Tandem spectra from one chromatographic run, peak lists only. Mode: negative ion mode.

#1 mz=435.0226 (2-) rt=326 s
60.7402, int 1; 60.7433, int 1; 151.0085, int 1; 186.0801, int 1; 215.9429, int 5; 215.9682, int 1; 327.0072, int 2; 347.0117, int 2;
354.9818, int 1; 367.0135, int 1; 374.9881, int 1; 395.0068, int 1; 415.0146, int 2; 435.0232, int 100

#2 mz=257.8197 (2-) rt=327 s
219.8455, int 47; 221.8425, int 100; 257.8196, int 3

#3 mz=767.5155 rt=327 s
60.9304, int 81; 180.9576, int 23; 253.2180, int 100; 711.8126, int 86; 734.8919, int 28; 767.5234, int 68

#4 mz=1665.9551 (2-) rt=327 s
125.7733, int 64; 161.8767, int 61; 166.9521, int 61; 297.2645, int 60; 336.1789, int 63; 710.4135, int 98; 710.5414, int 100; 731.9510, int 69;
884.0291, int 74

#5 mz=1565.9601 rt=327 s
182.6107, int 10; 190.9681, int 10; 215.5641, int 100; 215.5900, int 23; 337.3350, int 10

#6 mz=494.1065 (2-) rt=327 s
60.7920, int 10; 60.7948, int 15; 78.9581, int 26; 107.4986, int 8; 125.8726, int 12; 127.8693, int 11; 159.3102, int 9; 162.8389, int 13;
164.8359, int 12; 166.1192, int 8; 202.0803, int 7; 202.8872, int 16; 204.8385, int 15; 215.5629, int 100; 220.8539, int 37; 222.8500, int 84;
272.7378, int 9; 297.2807, int 17; 323.1783, int 9; 323.8358, int 8; 421.1371, int 22; 456.1318, int 15; 458.1301, int 45; 494.1071, int 21

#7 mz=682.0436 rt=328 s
92.9947, int 5; 143.0105, int 18; 213.0147, int 41; 219.0214, int 18; 229.0079, int 5; 453.0336, int 100; 535.1237, int 4; 596.3227, int 5;
641.6021, int 4; 650.0530, int 12; 682.0419, int 45

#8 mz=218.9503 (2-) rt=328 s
61.9873, int 12; 127.8694, int 10; 128.8694, int 15; 129.8665, int 28; 158.8923, int 10; 160.8417, int 100; 161.8560, int 10; 166.8659, int 13;
170.9875, int 21; 174.9898, int 57; 175.0372, int 15; 178.9925, int 25; 184.8762, int 20; 190.9921, int 16; 198.9813, int 25; 199.0000, int 29;
201.8349, int 46; 201.8792, int 16; 202.8869, int 16

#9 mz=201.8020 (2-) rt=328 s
141.8675, int 7; 159.8780, int 3; 159.8934, int 8; 164.8357, int 100; 166.8327, int 28; 184.8761, int 2; 201.8019, int 81; 219.8455, int 9

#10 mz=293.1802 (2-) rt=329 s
60.6023, int 1; 96.9592, int 50; 164.8358, int 1; 216.9890, int 1; 218.0827, int 2; 218.1083, int 3; 242.9876, int 1; 244.9826, int 1;
252.9869, int 4; 264.9907, int 1; 272.9960, int 3; 293.1798, int 100

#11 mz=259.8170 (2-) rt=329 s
218.0737, int 2; 218.0999, int 4; 221.8424, int 100; 223.8393, int 61; 259.8170, int 3

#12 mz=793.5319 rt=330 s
60.9223, int 3; 60.9255, int 3; 96.9592, int 4; 279.2334, int 100; 432.0252, int 2; 513.2925, int 9; 701.4265, int 3; 793.5331, int 40

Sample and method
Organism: Danio rerio
MS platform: Thermo Q Exactive HF-X Orbitrap
Run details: time: 4 weeks; genotype: tango2 mutant; method: reversed phase C18, positive/negative switching, lipidomics; material: muscle; chromatography: Reversed phase; ACQUITY UPLC BEH C18 (100 x 2.1mm,1.7um)
Project: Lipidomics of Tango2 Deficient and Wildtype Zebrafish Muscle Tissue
